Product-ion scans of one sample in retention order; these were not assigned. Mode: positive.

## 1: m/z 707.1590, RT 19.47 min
LARGE (over 10%): 640.507 673.443 705.476 707.169
SMALL (up to 10%): 143.089 276.194 336.204 455.335 514.255 563.599 581.357 639.494 665.427 672.417 673.930 704.522 705.187 705.394

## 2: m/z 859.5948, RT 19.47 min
LARGE (over 10%): 243.942 441.294 442.299 443.296
SMALL (up to 10%): 158.967 226.947 261.136 371.150 423.257 430.907 438.155 441.196 442.474 444.311 445.367 447.902 857.204 859.586

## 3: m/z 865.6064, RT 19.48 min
LARGE (over 10%): 177.006 226.119 226.949 252.869 330.897 341.042 362.930 441.297 443.293 447.283 456.836 484.021 496.910 593.275 786.341 834.710 850.714 863.602

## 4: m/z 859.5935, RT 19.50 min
LARGE (over 10%): 226.947 315.222 441.295 442.299 859.594
SMALL (up to 10%): 161.141 167.079 198.048 226.895 227.946 300.962 316.156 430.910 443.307 479.257 566.894 716.210 857.165

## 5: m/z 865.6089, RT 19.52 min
LARGE (over 10%): 170.852 204.173 217.108 238.795 319.151 332.290 441.304 442.290 465.245 470.372 490.112 593.252 604.986 671.554 705.488 726.374 738.997 863.529

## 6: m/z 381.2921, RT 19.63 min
LARGE (over 10%): 381.297
SMALL (up to 10%): 105.021 123.116 127.150 151.154 176.951 242.918 243.125 256.140 284.287 296.264 319.217 327.863 337.340 337.782 338.346 358.876 379.281

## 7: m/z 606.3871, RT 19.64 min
LARGE (over 10%): 107.964 173.072 195.009 195.098 197.975 200.947 226.952 333.960 401.936 430.916 469.930 472.898 547.430 595.401 603.404 603.495 604.421 606.394

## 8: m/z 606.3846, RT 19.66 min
LARGE (over 10%): 175.136 197.972 226.948 252.876 401.311 455.274 603.413 603.464 603.516 604.432 606.391
SMALL (up to 10%): 200.957 224.011 257.212 319.142 537.911 603.569 604.812

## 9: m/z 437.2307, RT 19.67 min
LARGE (over 10%): 270.747 359.408 371.159 437.233
SMALL (up to 10%): 122.944 173.804 221.107 280.125 301.138 339.350 357.355 361.411 366.964 375.319 380.348 382.268 393.333 396.977

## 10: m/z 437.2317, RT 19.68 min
LARGE (over 10%): 357.349 372.167 437.233
SMALL (up to 10%): 146.999 197.231 216.140 217.101 234.797 301.289 316.988 342.327 359.371 360.360 371.156 371.262 396.418 432.848 435.371

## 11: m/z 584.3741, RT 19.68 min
LARGE (over 10%): 158.966 226.952 362.935 430.912 441.302 447.920 453.135 574.358 576.631 581.285 584.383
SMALL (up to 10%): 119.036 175.946 264.930 265.955 369.282 429.344 515.865

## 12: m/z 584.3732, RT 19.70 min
LARGE (over 10%): 121.069 122.096 158.961 173.082 179.063 226.951 258.161 362.923 378.802 398.347 439.379 447.902 478.313 548.336 573.936 581.414 582.423 582.839

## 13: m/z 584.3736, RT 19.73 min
LARGE (over 10%): 158.966 226.951 242.931 265.968 285.078 305.164 315.229 381.302 397.356 430.332 451.309 461.215 483.276 519.263 541.239 541.447 554.352 581.383

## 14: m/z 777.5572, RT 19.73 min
LARGE (over 10%): 118.125 133.086 158.965 226.952 260.097 260.875 294.936 401.924 430.912 440.361 441.307 445.274 626.380 639.505 640.489 641.521 775.564 775.610

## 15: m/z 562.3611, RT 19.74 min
LARGE (over 10%): 158.966 179.143 226.956 247.754 265.135 357.135 362.926 429.342 430.918 527.359 559.395 559.456 559.512 559.872 560.172 560.398 560.533 562.367

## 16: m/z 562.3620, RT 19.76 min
LARGE (over 10%): 158.967 217.076 226.953 276.274 326.882 362.920 430.912 451.216 493.151 493.363 523.385 525.380 546.516 554.750 559.392 559.514 560.383 560.436

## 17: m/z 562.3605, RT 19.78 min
LARGE (over 10%): 155.133 158.964 226.950 276.273 277.275 329.828 357.146 362.914 425.326 430.911 463.328 525.405 546.527 558.666 559.386 559.518 560.126 560.522

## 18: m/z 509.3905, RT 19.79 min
LARGE (over 10%): 437.242 441.292 469.331 507.317 509.394
SMALL (up to 10%): 226.957 255.260 352.093 371.169 410.387 428.468 440.232 441.157 442.296 443.292 467.368 477.439 507.366

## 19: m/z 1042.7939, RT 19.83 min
LARGE (over 10%): 113.144 141.061 181.950 226.952 282.950 362.924 430.913 498.905 770.835 906.852 1042.808
SMALL (up to 10%): 359.144 453.347 633.536 640.473 771.832 771.915 1040.646

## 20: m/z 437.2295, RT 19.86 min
LARGE (over 10%): 249.192 300.971 301.210 357.349 371.163 437.232
SMALL (up to 10%): 157.056 179.014 301.978 302.284 305.144 369.277 370.406 397.182 413.822 421.351 434.294 434.377

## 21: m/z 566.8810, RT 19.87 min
LARGE (over 10%): 158.964 226.948 294.944 362.925 430.911 431.914 509.397 510.416
SMALL (up to 10%): 70.044 144.926 161.025 299.156 363.927 365.277 429.323 494.403 546.486 563.462

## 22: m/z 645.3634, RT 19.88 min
LARGE (over 10%): 157.082 158.964 499.883 509.398 510.396 511.400 643.436 645.362
SMALL (up to 10%): 174.075 228.147 311.277 329.090 371.152 442.190 459.986 540.338 585.483 643.532

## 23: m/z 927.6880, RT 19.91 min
LARGE (over 10%): 226.947 261.131 262.136 362.925 430.918 441.293 442.297 443.306 509.400
SMALL (up to 10%): 160.145 261.243 301.242 330.691 349.955 469.921 817.697 897.440 925.604

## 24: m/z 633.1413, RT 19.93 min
LARGE (over 10%): 158.959 226.949 362.925 430.915 631.443 633.143
SMALL (up to 10%): 134.967 204.191 227.957 290.973 319.244 373.098 431.916 442.188 498.848 498.898 527.984 593.913

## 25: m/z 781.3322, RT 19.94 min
LARGE (over 10%): 118.122 158.962 226.950 294.935 295.940 777.538 778.536
SMALL (up to 10%): 122.091 152.065 216.920 216.988 225.105 242.913 462.356 510.415 685.425 695.512 779.540

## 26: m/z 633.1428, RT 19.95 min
LARGE (over 10%): 90.976 121.097 158.962 169.993 173.075 200.957 226.949 362.925 363.384 363.922 430.908 436.728 498.910 509.401 585.434 631.164 631.435 633.150

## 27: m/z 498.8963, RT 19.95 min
LARGE (over 10%): 90.978 158.963 226.950 227.959 362.922 496.322 496.829 497.327
SMALL (up to 10%): 158.933 182.175 191.170 326.103 375.233 430.921 432.193 438.297 443.291 496.546

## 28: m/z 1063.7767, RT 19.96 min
LARGE (over 10%): 226.953 362.937 509.394 510.394 511.399 567.893 577.384 578.382 1063.781
SMALL (up to 10%): 430.915 430.931 498.433 576.171 576.597 579.388 642.498 685.435 796.751

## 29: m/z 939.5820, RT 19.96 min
LARGE (over 10%): 96.989 226.941 274.114 329.208 400.956 430.902 451.375 455.304 456.310 457.264 501.022 509.396 510.396 511.405 514.468 525.378 526.386 937.442

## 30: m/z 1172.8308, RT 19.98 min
LARGE (over 10%): 509.394 685.433 686.434
SMALL (up to 10%): 226.944 263.235 307.115 430.919 449.372 510.371 510.403 525.385 535.251 607.379 681.484 685.570 687.436 703.362 855.960

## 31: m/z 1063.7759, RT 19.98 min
LARGE (over 10%): 242.917 362.929 509.393 510.400 511.405 577.381 578.381 579.389 1063.772
SMALL (up to 10%): 226.948 336.909 352.895 371.174 403.351 509.321 575.914 578.850 580.964

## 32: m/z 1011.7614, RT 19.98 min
LARGE (over 10%): 525.369 526.371 527.371
SMALL (up to 10%): 226.950 283.014 332.920 362.920 430.909 449.849 498.900 510.405 523.370 530.812 566.893 582.443 702.871 760.822 940.583

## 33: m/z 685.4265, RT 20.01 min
LARGE (over 10%): 129.988 197.973 226.953 362.923 429.094 430.915 498.908 509.396 510.402 567.899 616.378 617.501 619.539 664.459 682.567 683.440 683.538 683.621

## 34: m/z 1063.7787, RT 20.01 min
LARGE (over 10%): 226.950 509.395 510.400 511.405 577.383 578.390
SMALL (up to 10%): 384.178 399.213 399.280 430.912 510.499 515.874 572.333 574.522 575.466 579.384 581.318 1063.779

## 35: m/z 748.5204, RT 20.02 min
LARGE (over 10%): 129.985 169.105 185.034 226.946 265.979 394.878 491.288 510.395 550.443 604.514 667.597 676.938 685.435 685.493 726.909 729.288 730.638 746.565

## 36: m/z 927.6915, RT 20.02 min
LARGE (over 10%): 226.949 261.131 441.297 442.299 509.395
SMALL (up to 10%): 242.929 262.139 266.991 275.174 315.159 347.098 371.153 439.146 439.289 441.191 443.300 510.395 925.627

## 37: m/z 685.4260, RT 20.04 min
LARGE (over 10%): 509.401 685.434
SMALL (up to 10%): 116.115 129.988 147.117 175.084 197.972 202.992 203.057 217.189 256.967 298.200 329.238 417.879 469.923 510.412 533.891 597.499

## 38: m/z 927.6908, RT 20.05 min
LARGE (over 10%): 261.129 441.297 442.297 509.397
SMALL (up to 10%): 147.079 158.965 167.932 205.196 226.948 235.130 315.158 362.935 371.165 390.977 443.303 483.360 510.391 925.637

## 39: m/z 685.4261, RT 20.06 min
LARGE (over 10%): 158.960 181.926 197.976 199.131 201.099 201.975 202.176 208.939 320.200 411.742 431.128 509.395 534.263 548.886 566.885 639.503 681.618 683.444

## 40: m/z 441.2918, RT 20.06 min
LARGE (over 10%): 108.885 132.104 242.153 332.330 342.825 372.161 376.775 412.473 421.365 438.239 441.295
SMALL (up to 10%): 159.117 215.059 218.126 226.959 242.918 306.179 371.166

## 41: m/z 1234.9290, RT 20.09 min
LARGE (over 10%): 748.531 749.533 750.534
SMALL (up to 10%): 226.949 227.952 242.924 265.958 509.395 510.397 525.402 609.073 745.843 748.782 748.907 751.554 752.541 770.855 990.577

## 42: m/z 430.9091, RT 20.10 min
LARGE (over 10%): 164.150 226.951 312.049
SMALL (up to 10%): 66.901 104.952 137.089 141.089 146.829 172.123 187.830 232.223 258.218 358.325 362.917 370.345 382.988 428.393 430.903

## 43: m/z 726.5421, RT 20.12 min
LARGE (over 10%): 147.114 173.077 252.228 276.266 366.295 482.482 498.455 509.397 510.471 528.478 546.480 547.483 685.430 686.435 687.436 703.445 708.535 709.539

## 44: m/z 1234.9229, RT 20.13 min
LARGE (over 10%): 748.532 749.534 750.538
SMALL (up to 10%): 226.948 309.968 376.005 498.906 510.400 654.593 685.665 723.714 746.431 746.874 750.188 750.619 751.552 753.444 1228.725

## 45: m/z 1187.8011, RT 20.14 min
LARGE (over 10%): 226.949 362.923 430.915 701.406 702.414 702.862 703.406 703.859
SMALL (up to 10%): 216.928 261.130 294.930 363.935 498.911 509.406 525.364 566.891 843.261 941.830

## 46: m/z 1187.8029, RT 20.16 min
LARGE (over 10%): 226.948 566.888 701.410 702.411 702.865 703.412 704.427
SMALL (up to 10%): 163.171 195.112 333.295 362.926 430.917 477.233 509.392 607.464 639.496 821.750 1089.812

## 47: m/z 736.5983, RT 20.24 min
LARGE (over 10%): 219.203 228.933 236.143 245.190 258.957 309.839 311.698 383.257 456.376 474.378 480.364 496.366 509.384 533.696 554.049 651.089 734.601 736.604

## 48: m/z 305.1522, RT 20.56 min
LARGE (over 10%): 263.906 280.868 305.155
SMALL (up to 10%): 139.999 171.875 176.078 179.878 201.881 208.877 215.857 226.920 231.863 239.884 256.915 262.856 264.878 285.171 299.904

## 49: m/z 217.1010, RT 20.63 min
LARGE (over 10%): 176.973 217.104
SMALL (up to 10%): 104.008 123.121 126.956 128.956 132.934 136.147 148.977 156.172 158.955 170.916 175.973 178.953 186.986 196.932 202.960 213.873

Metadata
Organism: Peltigera hymenina (lichen)
Mass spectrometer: maXis
Sample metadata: extract: 50:50 acetonitrile/water; method: UHPLC C18, Maxis Q-TOF, positive ESI; material: lichen surface scrape
Title: Peltigera sp Lichen Average Surface Scrape
